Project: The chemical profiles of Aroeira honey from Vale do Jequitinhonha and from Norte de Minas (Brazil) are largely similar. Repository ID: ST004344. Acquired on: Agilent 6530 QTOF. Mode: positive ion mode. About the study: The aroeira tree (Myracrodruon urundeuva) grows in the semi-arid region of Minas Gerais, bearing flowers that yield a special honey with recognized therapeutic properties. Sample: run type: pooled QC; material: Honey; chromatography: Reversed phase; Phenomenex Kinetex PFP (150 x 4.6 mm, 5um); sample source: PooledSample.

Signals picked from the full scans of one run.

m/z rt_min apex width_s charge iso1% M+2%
279.160 1.18 2.3e3 30 - - -
203.053 1.18 1.8e3 25 - - -
271.204 1.18 1.1e3 3 - - -
250.086 1.19 1.6e3 17 - - -
162.091 1.19 1.4e3 2 - - -
105.033 1.19 1.3e3 23 - - -
151.031 1.19 1.2e3 4 - - -
150.114 1.19 1.2e3 4 - - -
114.066 1.21 2.1e3 5 - - -
179.070 1.21 1.7e3 26 - - -
309.123 1.21 1.6e3 42 - - -
338.341 1.21 1.4e3 11 - - -
371.315 1.21 1.4e3 16 - - -
124.039 1.21 1.3e3 20 - - -
107.071 1.21 1.1e3 6 - - -
391.285 1.22 4.4e3 33 - - -
105.036 1.22 1.2e3 6 - - -
127.040 1.23 1.3e3 11 - - -
273.183 1.24 1.4e3 6 - - -
167.034 1.25 2.2e3 22 - - -
392.286 1.25 1.4e3 7 - - -
311.138 1.25 1.3e3 10 - - -
419.315 1.26 1.7e3 12 1 35 -
111.044 1.27 2.1e3 12 - - -
122.946 1.27 1.2e3 8 - - -
110.071 1.28 1.9e3 13 - - -
234.909 1.28 1.2e3 14 - - -
124.937 1.28 1.1e3 5 - - -
116.930 1.31 1.8e3 6 - - -
133.064 1.31 1.1e3 9 - - -
109.943 1.34 1.5e3 4 - - -
125.928 1.34 1.2e3 7 - - -
297.239 1.34 1.1e3 17 - - -
151.030 1.35 1.5e3 3 - - -
113.060 1.36 1.4e3 5 - - -
218.929 1.36 1.2e3 9 - - -
133.102 1.36 1.2e3 3 - - -
392.291 1.36 1.2e3 9 - - -
132.004 1.36 1.1e3 9 - - -
142.948 1.37 1.6e3 5 - - -
